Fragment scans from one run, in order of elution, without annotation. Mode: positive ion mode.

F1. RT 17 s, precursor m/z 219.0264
104.106 / 999
219.028 / 733
126.020 / 51
183.042 / 44
135.976 / 42

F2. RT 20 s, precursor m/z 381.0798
381.078 / 999
137.046 / 121
112.050 / 66
379.123 / 45
252.075 / 41
114.068 / 27
244.093 / 24
203.053 / 21
138.051 / 21
134.053 / 16
162.075 / 16
363.168 / 16
153.058 / 15
363.142 / 14
127.038 / 14
132.110 / 14
194.029 / 14
96.049 / 13

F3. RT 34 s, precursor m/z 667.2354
325.112 / 999
145.051 / 553
163.061 / 457
85.028 / 261
137.046 / 222
127.040 / 215
487.165 / 206
120.080 / 161
326.116 / 161
166.090 / 146
622.020 / 115
308.104 / 104
478.001 / 83
207.030 / 81
269.088 / 81
289.093 / 76
279.076 / 72
327.120 / 72

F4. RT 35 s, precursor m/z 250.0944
136.062 / 999
250.096 / 670
203.051 / 216
137.064 / 67
137.049 / 64
244.178 / 51
128.022 / 48
151.086 / 44
118.085 / 42
204.081 / 42
210.986 / 42

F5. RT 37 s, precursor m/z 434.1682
137.045 / 999
269.088 / 194
138.049 / 104

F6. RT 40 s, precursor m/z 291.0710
159.030 / 999
291.073 / 605
200.170 / 161
146.061 / 135
178.922 / 135
168.071 / 131
235.012 / 131
167.971 / 128
216.075 / 120
84.962 / 109
160.035 / 105
285.906 / 105
137.045 / 101
149.063 / 101
242.055 / 101
289.098 / 90
289.138 / 90
137.065 / 86

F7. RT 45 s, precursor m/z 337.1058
337.108 / 999
308.007 / 233
119.001 / 161
112.053 / 144
76.020 / 140
202.031 / 135
220.033 / 102
251.040 / 102
294.888 / 102
230.989 / 97
130.036 / 80
195.019 / 76
292.978 / 76
312.893 / 72
335.054 / 68
219.179 / 59

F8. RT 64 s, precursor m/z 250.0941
136.060 / 999
250.096 / 543
137.063 / 120
123.054 / 74
132.959 / 69
204.028 / 61
222.045 / 61
186.022 / 59
98.985 / 54
140.016 / 54
240.012 / 49
241.022 / 46

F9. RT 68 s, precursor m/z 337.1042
337.105 / 999
266.081 / 199
334.031 / 171
152.052 / 166
314.974 / 153
258.071 / 143
153.056 / 139
135.030 / 130
306.834 / 130
274.083 / 125
147.111 / 120
221.999 / 116
254.999 / 111
169.051 / 106
182.961 / 106
320.089 / 106
195.011 / 97
212.979 / 97

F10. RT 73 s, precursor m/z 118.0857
118.086 / 999
76.040 / 122

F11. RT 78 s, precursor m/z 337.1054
337.104 / 999
112.045 / 129
97.035 / 98
152.055 / 98
223.093 / 79
160.120 / 73
170.947 / 73
261.028 / 65
262.066 / 59
327.960 / 59
289.995 / 56
205.029 / 48
221.985 / 48
249.006 / 48
296.023 / 48
298.938 / 48
308.963 / 45
244.954 / 39

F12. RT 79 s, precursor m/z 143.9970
143.997 / 999
85.026 / 222
125.042 / 204
132.008 / 204
116.966 / 197
114.964 / 166
127.038 / 142
84.959 / 123
125.985 / 117
133.981 / 117
125.934 / 111
102.970 / 99

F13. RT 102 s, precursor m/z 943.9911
943.989 / 999
850.808 / 112
152.067 / 104
543.071 / 104
581.334 / 104
134.037 / 100
876.621 / 100
265.087 / 92
489.387 / 92
757.898 / 92
290.138 / 83
822.696 / 83
585.142 / 79
548.786 / 75
735.926 / 75
337.104 / 71
594.736 / 71
297.021 / 67

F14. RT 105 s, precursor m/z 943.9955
943.989 / 999
690.929 / 161
365.121 / 111
763.379 / 107
793.286 / 100
670.038 / 96
708.393 / 96
760.778 / 96
714.904 / 92
870.844 / 88
273.045 / 77
683.835 / 77
599.927 / 73
373.948 / 69
635.023 / 69
895.892 / 69
137.042 / 65
548.192 / 65

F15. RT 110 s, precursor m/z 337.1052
337.103 / 999
275.999 / 130
237.951 / 101
152.055 / 88
148.060 / 84
112.048 / 68
140.014 / 68
177.106 / 68
189.034 / 68
240.942 / 58
275.010 / 58
140.986 / 55
322.176 / 55
76.040 / 52
265.040 / 52
317.009 / 52
187.037 / 42
241.107 / 39

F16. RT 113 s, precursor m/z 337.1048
337.103 / 999
331.219 / 153
297.154 / 149
263.019 / 140
211.048 / 124
223.052 / 124
212.039 / 120
332.812 / 120
116.917 / 116
255.006 / 111
176.998 / 107
271.158 / 103
321.890 / 99
244.997 / 87
287.076 / 66
331.933 / 66
233.033 / 62
247.029 / 58

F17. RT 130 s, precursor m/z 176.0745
176.073 / 999
159.048 / 258
115.036 / 230
100.994 / 136
149.016 / 136
143.074 / 131
161.046 / 131
131.070 / 117
101.021 / 113
164.984 / 113
84.960 / 108
106.112 / 108
88.954 / 103
130.068 / 98
87.024 / 89
156.962 / 89
131.000 / 80
124.896 / 75

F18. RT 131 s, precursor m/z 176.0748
176.073 / 999
119.001 / 188
167.030 / 177
165.011 / 152
86.979 / 124
150.018 / 103
100.992 / 99
131.070 / 99
148.047 / 96
159.043 / 92
88.038 / 89
130.071 / 85
166.992 / 85
87.023 / 81
151.931 / 78
84.958 / 67
115.038 / 57
130.958 / 42

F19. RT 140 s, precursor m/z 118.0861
118.085 / 999
92.103 / 128

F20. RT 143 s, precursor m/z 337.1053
337.103 / 999
120.081 / 110
114.059 / 96
250.036 / 86
216.974 / 80
250.956 / 76
264.002 / 76
199.982 / 73
150.084 / 70
178.096 / 70
296.961 / 70
159.045 / 66
199.060 / 66
275.163 / 63
133.058 / 60
279.131 / 53
289.921 / 43

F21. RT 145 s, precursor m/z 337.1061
337.102 / 999
239.029 / 169
217.947 / 139
219.139 / 122
177.009 / 105
235.079 / 105
221.058 / 101
127.084 / 93
239.239 / 89
300.054 / 89
335.088 / 80
146.062 / 72
298.046 / 72
317.958 / 72
158.958 / 55
257.968 / 46

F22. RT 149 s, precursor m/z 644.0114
644.006 / 999
539.557 / 123
544.467 / 123
486.988 / 111
127.032 / 92
526.483 / 89
572.951 / 85
641.273 / 85
348.264 / 79
588.466 / 79
314.902 / 76
363.018 / 76
437.947 / 76
602.904 / 73
115.036 / 70
537.793 / 70
501.534 / 66
255.989 / 54

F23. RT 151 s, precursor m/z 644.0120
644.017 / 999
227.075 / 132
440.070 / 128
581.054 / 128
416.014 / 124
417.887 / 120
562.538 / 120
481.932 / 107
525.589 / 107
494.057 / 102
455.445 / 98
176.030 / 94
394.024 / 94
515.969 / 94
357.854 / 90
465.986 / 85
396.672 / 81
358.043 / 77

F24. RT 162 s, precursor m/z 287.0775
112.049 / 999
136.062 / 756
97.027 / 185
137.061 / 131
113.047 / 73
141.135 / 54
271.047 / 47
138.108 / 44
225.107 / 44
279.838 / 44
87.082 / 41
205.047 / 40

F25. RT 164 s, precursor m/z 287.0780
112.050 / 999
136.062 / 662
97.026 / 170
113.056 / 91
250.832 / 49
137.063 / 46
165.063 / 44
243.934 / 43

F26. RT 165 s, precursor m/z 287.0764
136.063 / 999
112.049 / 502
97.027 / 271
84.079 / 262
282.065 / 154
168.073 / 149
191.154 / 145
113.052 / 127
109.068 / 122
155.087 / 122
149.978 / 113
249.066 / 113
173.115 / 108
181.102 / 108
122.026 / 90
179.094 / 90
265.155 / 86
192.052 / 81

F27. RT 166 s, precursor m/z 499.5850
152.057 / 999
136.062 / 913
112.050 / 595
499.581 / 223
137.067 / 183
288.039 / 113
451.100 / 110
97.029 / 106
162.068 / 100
153.042 / 97
169.135 / 75
428.232 / 72
153.061 / 71
375.065 / 68
451.680 / 60
176.987 / 59
483.444 / 59
495.158 / 59

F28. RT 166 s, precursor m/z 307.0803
136.061 / 999
152.056 / 680
97.027 / 181
153.059 / 115
135.032 / 76
153.038 / 76
137.065 / 73
152.034 / 70
289.841 / 57
166.076 / 55
271.164 / 52
84.080 / 50
147.114 / 48
122.025 / 45
173.108 / 42
242.077 / 42

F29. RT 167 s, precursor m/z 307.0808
152.057 / 999
136.060 / 612
97.028 / 162
153.052 / 108
119.035 / 104
137.062 / 61
162.018 / 60
135.031 / 58
152.031 / 58
268.107 / 43
156.930 / 42

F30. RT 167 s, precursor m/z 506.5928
152.057 / 999
136.061 / 749
112.050 / 695
506.592 / 346
348.066 / 190
97.029 / 151
153.054 / 110
330.056 / 103
431.067 / 101
338.077 / 63
403.040 / 63
503.746 / 62
192.030 / 61
497.598 / 61
459.010 / 55
491.565 / 53
412.140 / 52
116.140 / 48

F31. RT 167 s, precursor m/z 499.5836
136.061 / 999
152.058 / 565
112.051 / 366
97.030 / 200
330.057 / 114
348.072 / 114
324.063 / 97
153.060 / 94
176.994 / 77
113.052 / 76
137.064 / 74
337.133 / 63
331.066 / 61
408.876 / 56
298.170 / 53
404.380 / 53
254.059 / 51
418.682 / 51

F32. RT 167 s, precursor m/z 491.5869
136.061 / 999
152.057 / 471
112.050 / 468
306.043 / 187
468.853 / 145
137.065 / 130
115.839 / 124
308.103 / 121
420.083 / 118
177.000 / 112
420.235 / 100
452.000 / 94
120.963 / 87
137.042 / 87
489.268 / 87
489.674 / 87
279.879 / 85
344.070 / 85

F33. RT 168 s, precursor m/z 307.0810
152.057 / 999
136.062 / 992
135.031 / 127
153.039 / 112
97.027 / 108
251.122 / 96
184.016 / 88
242.093 / 86
250.085 / 86
299.673 / 86
92.015 / 81
180.033 / 81
249.141 / 81
207.043 / 79
176.102 / 74
80.059 / 69
122.022 / 69
188.060 / 69

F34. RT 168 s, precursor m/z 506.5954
136.063 / 999
152.058 / 757
112.050 / 593
153.057 / 161
145.047 / 155
330.058 / 150
503.752 / 127
332.702 / 124
97.028 / 118
348.071 / 112
498.253 / 112
468.564 / 92
174.093 / 89
131.003 / 86
150.078 / 86
504.281 / 86
138.058 / 83
247.102 / 83

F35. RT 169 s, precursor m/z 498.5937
136.062 / 999
152.057 / 410
112.051 / 302
306.049 / 161
130.048 / 117
208.954 / 105
495.738 / 100
339.104 / 97
340.184 / 94
387.108 / 94
266.086 / 91
279.128 / 91
330.049 / 91
498.597 / 91
176.950 / 88
190.999 / 88
191.055 / 88
419.341 / 88

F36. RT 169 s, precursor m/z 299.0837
136.062 / 999
299.084 / 340
97.029 / 106
137.064 / 57

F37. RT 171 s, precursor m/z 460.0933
136.062 / 999
152.056 / 965
313.143 / 394
180.086 / 388
348.069 / 206
460.090 / 165
137.065 / 135
331.151 / 125
112.053 / 117
129.106 / 103
153.038 / 89
116.074 / 81
194.110 / 75
457.228 / 73
458.242 / 73
374.887 / 71
429.398 / 71
215.076 / 69

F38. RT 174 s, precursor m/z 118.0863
118.086 / 999
114.522 / 94

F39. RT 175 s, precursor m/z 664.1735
664.170 / 999
566.197 / 392
437.156 / 303
177.035 / 216
231.046 / 152
535.136 / 115
136.061 / 111
548.196 / 104
567.206 / 96
438.146 / 89
491.147 / 79
259.114 / 76
166.090 / 72
293.088 / 72
325.107 / 72
337.103 / 69
85.027 / 67
367.143 / 62

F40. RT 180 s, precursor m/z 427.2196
201.120 / 999
427.217 / 985
227.103 / 297
199.106 / 261
425.203 / 248
351.236 / 234
231.093 / 211
171.143 / 207
356.173 / 198
409.786 / 198
413.504 / 198
84.082 / 175
298.102 / 171
418.243 / 171
126.100 / 162
134.032 / 153
246.152 / 153
418.730 / 153

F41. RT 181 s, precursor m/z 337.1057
337.107 / 999
320.073 / 183
203.055 / 136
227.768 / 132
259.072 / 132
324.133 / 132
325.661 / 125
217.063 / 118
237.096 / 118
266.161 / 115
116.070 / 104
136.067 / 100
199.073 / 100
282.104 / 100
120.080 / 97
86.052 / 93
183.150 / 93
260.051 / 93

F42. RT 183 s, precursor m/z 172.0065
172.010 / 999
132.013 / 171
150.029 / 156
130.007 / 118
129.991 / 114
159.073 / 114
102.962 / 99
131.928 / 99
122.019 / 91
125.984 / 80
124.998 / 76
150.006 / 68
153.993 / 49

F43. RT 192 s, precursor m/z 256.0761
112.051 / 999
211.011 / 192
178.082 / 188
83.086 / 122
248.154 / 122
213.919 / 109
195.092 / 105
125.087 / 100
153.928 / 83
254.158 / 83
145.031 / 65
237.122 / 65
256.074 / 65
114.009 / 57
184.926 / 52

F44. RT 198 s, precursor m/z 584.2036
584.211 / 999
454.139 / 436
149.074 / 383
325.097 / 355
326.096 / 320
566.185 / 285
531.076 / 176
581.304 / 176
101.073 / 172
401.725 / 169
581.253 / 151
257.078 / 148
434.067 / 141
136.076 / 137
231.044 / 137
172.095 / 127
177.035 / 127
185.035 / 127

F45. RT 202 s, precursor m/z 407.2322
407.227 / 999
147.114 / 510
120.083 / 450
130.086 / 335
84.044 / 182
203.073 / 175
227.102 / 157
157.109 / 150
146.064 / 147
158.030 / 136
261.119 / 136
252.205 / 133
285.087 / 133
84.084 / 126
405.457 / 126
380.897 / 122
133.060 / 115
405.499 / 112

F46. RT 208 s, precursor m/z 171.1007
171.101 / 999
126.997 / 221
125.988 / 176
128.988 / 131
97.008 / 123
126.092 / 102
150.014 / 98
118.986 / 94
162.004 / 53

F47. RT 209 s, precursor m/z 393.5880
136.062 / 999
348.071 / 666
359.140 / 107
243.090 / 97
187.148 / 93
197.091 / 77
216.074 / 69
172.797 / 68
97.029 / 64
127.089 / 58
137.064 / 57
86.099 / 55
172.084 / 53
178.073 / 51
349.072 / 48
110.072 / 47
185.115 / 46
386.125 / 44

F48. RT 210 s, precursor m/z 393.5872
136.061 / 999
348.072 / 454
243.085 / 93
110.076 / 86
356.211 / 86
343.831 / 80
349.077 / 79
262.086 / 71
200.081 / 66
177.091 / 64
309.226 / 64
120.078 / 61
291.030 / 61
86.096 / 60
216.079 / 60
390.806 / 57
341.135 / 56
348.039 / 56

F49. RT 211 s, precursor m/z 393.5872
136.062 / 999
348.068 / 316
129.104 / 153
186.107 / 112
389.459 / 100
102.053 / 99
243.088 / 99
116.069 / 87
245.105 / 85
198.068 / 76
391.201 / 76
185.119 / 70
198.105 / 70
179.053 / 68
341.125 / 68
359.143 / 68
120.080 / 66
159.097 / 66

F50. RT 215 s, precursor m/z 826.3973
640.295 / 999
330.129 / 867
426.240 / 640
641.293 / 586
401.168 / 582
826.395 / 554
240.131 / 550
187.108 / 439
259.093 / 433
241.087 / 383
169.097 / 353
569.253 / 201
311.173 / 185
258.143 / 175
498.222 / 155
331.133 / 148
212.143 / 106
141.103 / 98

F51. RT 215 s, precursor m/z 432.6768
432.676 / 999
430.254 / 99
397.160 / 87
86.096 / 83
84.080 / 82
268.116 / 77
120.080 / 75
429.912 / 71
259.116 / 70
374.154 / 70
102.056 / 65
318.152 / 65
214.108 / 64
350.212 / 64
367.142 / 62
185.098 / 55
105.065 / 54
130.098 / 54

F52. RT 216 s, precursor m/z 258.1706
258.170 / 999
85.028 / 203
85.102 / 146
199.088 / 132
149.014 / 129
181.080 / 122
84.078 / 119
86.034 / 115
131.004 / 102
115.041 / 95
140.136 / 95
180.063 / 81
216.025 / 78
178.119 / 68
144.102 / 64
145.107 / 64
198.930 / 64
203.156 / 64

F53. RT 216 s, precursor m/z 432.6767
432.677 / 999
120.082 / 210
86.097 / 174
136.073 / 148
101.070 / 135
397.159 / 112
410.193 / 104
175.106 / 102
182.090 / 102
201.122 / 97
84.079 / 93
116.070 / 91
127.087 / 91
272.168 / 91
430.724 / 80
102.053 / 78
133.062 / 78
385.204 / 78

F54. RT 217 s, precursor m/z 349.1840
349.187 / 999
86.094 / 131
185.096 / 122
97.033 / 113
298.170 / 96
171.113 / 87
136.073 / 84
221.051 / 76
336.402 / 74
247.079 / 65
120.049 / 64
258.138 / 64
305.100 / 64
153.069 / 62
292.920 / 62
324.697 / 62
347.176 / 62
143.119 / 60

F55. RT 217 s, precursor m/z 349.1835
349.183 / 999
286.182 / 242
120.082 / 85
84.046 / 84
84.080 / 75
199.107 / 54
136.060 / 50
321.127 / 50
86.094 / 48
347.130 / 47
141.107 / 46
312.125 / 46
342.877 / 45
133.061 / 44
345.180 / 44
347.194 / 42
256.142 / 41
147.065 / 39

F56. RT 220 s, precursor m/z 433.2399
129.103 / 999
86.093 / 816
110.073 / 748
130.086 / 748
147.111 / 686
427.744 / 503
163.076 / 496
181.104 / 465
84.079 / 450
350.219 / 381
279.133 / 366
155.833 / 359
431.225 / 359
127.085 / 343
136.074 / 343
237.130 / 328
131.086 / 320
209.090 / 313

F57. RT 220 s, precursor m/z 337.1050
337.104 / 999
129.103 / 358
102.057 / 225
136.074 / 225
284.124 / 174
226.118 / 151
201.121 / 147
317.144 / 147
321.126 / 147
86.098 / 142
146.082 / 142
159.096 / 142
170.064 / 142
227.111 / 133
237.165 / 133
227.134 / 128
232.117 / 128
243.109 / 128

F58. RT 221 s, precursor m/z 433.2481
433.247 / 999
431.245 / 451
147.113 / 322
136.077 / 298
260.199 / 250
304.152 / 238
104.051 / 214
86.095 / 205
247.105 / 201
143.084 / 197
166.065 / 197
271.160 / 197
341.144 / 185
372.826 / 185
84.041 / 181
145.067 / 181
428.254 / 181
226.155 / 177

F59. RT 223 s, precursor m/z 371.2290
371.230 / 999
369.178 / 356
86.096 / 348
365.807 / 230
120.089 / 213
127.084 / 204
143.119 / 195
171.116 / 187
367.880 / 182
163.119 / 174
110.070 / 165
304.200 / 152
352.180 / 148
201.078 / 143
289.069 / 139
89.060 / 135
133.076 / 135
184.096 / 135

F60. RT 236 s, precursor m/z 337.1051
337.105 / 999
139.111 / 128
320.163 / 114
328.197 / 108
175.127 / 105
265.131 / 105
249.055 / 102
318.174 / 97
152.058 / 91
179.051 / 91
240.134 / 91
293.830 / 91
120.082 / 88
188.070 / 88
279.019 / 88
299.145 / 85
110.071 / 83
236.966 / 83

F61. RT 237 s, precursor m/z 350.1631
350.166 / 999
129.099 / 267
86.094 / 247
132.010 / 223
251.116 / 151
339.838 / 143
155.105 / 139
212.112 / 139
127.040 / 135
130.085 / 131
286.141 / 127
153.870 / 123
258.111 / 123
147.088 / 119
196.965 / 119
139.038 / 115
226.028 / 115
239.065 / 115

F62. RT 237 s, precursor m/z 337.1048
337.106 / 999
139.109 / 257
184.072 / 218
197.091 / 176
84.079 / 162
179.052 / 144
110.071 / 137
277.780 / 137
81.073 / 134
143.977 / 109
263.984 / 109
248.079 / 106
325.110 / 106
222.076 / 102
241.015 / 102
181.180 / 98
294.094 / 98
109.067 / 95

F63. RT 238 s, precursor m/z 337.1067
337.103 / 999
242.063 / 104
170.066 / 94
188.073 / 82
151.990 / 79
313.119 / 74
213.084 / 72
262.925 / 72
91.053 / 69
169.077 / 69
278.077 / 69
237.092 / 67
282.924 / 67
129.099 / 59
188.964 / 59
205.036 / 59
241.063 / 59
146.062 / 57

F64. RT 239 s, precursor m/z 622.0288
622.028 / 999
337.102 / 102
619.621 / 81
540.005 / 64
477.993 / 62
619.342 / 58
620.307 / 51
393.977 / 50
613.625 / 47
619.961 / 47
173.094 / 45
455.994 / 44
289.945 / 42
86.095 / 36
215.141 / 35
614.286 / 33
230.116 / 33
614.620 / 32

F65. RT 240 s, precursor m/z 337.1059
337.103 / 999
305.876 / 193
312.213 / 185
120.082 / 182
331.159 / 168
120.073 / 161
132.098 / 132
234.040 / 128
270.797 / 125
153.105 / 121
226.122 / 121
296.006 / 118
121.080 / 111
317.166 / 111
231.108 / 107
333.012 / 107
212.959 / 103
179.048 / 96

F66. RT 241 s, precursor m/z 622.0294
622.027 / 999
337.104 / 104
413.977 / 93
539.999 / 79
619.628 / 76
393.976 / 67
287.950 / 58
331.955 / 55
619.300 / 49
290.927 / 49
129.102 / 44
620.362 / 44
619.955 / 43
477.991 / 40
241.945 / 39
369.207 / 39
614.666 / 39
245.933 / 38

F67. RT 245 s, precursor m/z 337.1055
337.108 / 999
143.120 / 146
335.148 / 139
178.072 / 107
85.027 / 99
171.104 / 99
177.061 / 92
143.073 / 89
131.006 / 86
179.048 / 86
217.016 / 86
82.027 / 84
333.817 / 84
283.883 / 81
136.067 / 78
304.224 / 78
183.143 / 71
232.981 / 71

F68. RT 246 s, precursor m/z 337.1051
337.106 / 999
204.120 / 142
132.011 / 129
136.058 / 121
329.114 / 98
335.138 / 95
155.041 / 93
99.082 / 88
233.090 / 88
182.974 / 85
220.015 / 85
86.095 / 80
127.041 / 80
148.067 / 80
181.135 / 80
217.961 / 80
181.084 / 77
183.114 / 75

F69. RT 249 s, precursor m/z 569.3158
569.315 / 999
129.101 / 86
566.319 / 77
567.313 / 77
86.097 / 75
552.052 / 59
337.107 / 57
335.145 / 56
526.521 / 54
279.147 / 53
465.660 / 53
180.081 / 52
382.224 / 52
567.668 / 52
185.091 / 47
454.256 / 47
560.981 / 46
565.673 / 46

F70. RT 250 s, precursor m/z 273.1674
273.169 / 999
86.092 / 106
264.138 / 106
174.051 / 84
200.918 / 84
141.036 / 78
193.026 / 72
213.098 / 72
199.086 / 65
135.972 / 62
167.079 / 59
129.103 / 56
176.998 / 47

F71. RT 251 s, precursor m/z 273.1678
273.166 / 999
230.109 / 99
253.966 / 82
192.064 / 71
241.113 / 66
182.947 / 63
244.087 / 63
167.094 / 60
185.984 / 60
230.972 / 58
256.011 / 52
195.016 / 47
97.999 / 44

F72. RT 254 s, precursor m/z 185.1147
185.114 / 999
163.113 / 282
161.044 / 141
156.037 / 133
131.972 / 113
112.017 / 97
139.074 / 93
75.025 / 89
159.963 / 85
177.027 / 77
113.962 / 72
138.961 / 72
124.988 / 68
135.946 / 48

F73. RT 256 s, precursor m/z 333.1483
333.150 / 999
212.110 / 231
99.043 / 171
132.014 / 154
230.132 / 112
127.085 / 104
149.058 / 104
316.156 / 104
331.191 / 97
161.127 / 92
230.101 / 92
166.932 / 89
109.067 / 85
115.075 / 85
263.202 / 85
116.017 / 75
106.021 / 72
157.116 / 70

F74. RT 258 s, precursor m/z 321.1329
321.135 / 999
136.932 / 126
174.039 / 126
211.197 / 92
219.115 / 92
304.172 / 92
200.928 / 83
301.172 / 83
76.037 / 80
148.044 / 75
234.904 / 75
319.121 / 75
277.240 / 70
319.187 / 70
250.031 / 68
261.188 / 66
145.032 / 63
212.096 / 63

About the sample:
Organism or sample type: Mus musculus
Mass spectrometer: maXis
Preparation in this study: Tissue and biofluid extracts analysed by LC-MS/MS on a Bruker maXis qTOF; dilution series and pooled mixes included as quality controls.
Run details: treatment: poly I:C, Streptococcus; material: fetal liver
Study: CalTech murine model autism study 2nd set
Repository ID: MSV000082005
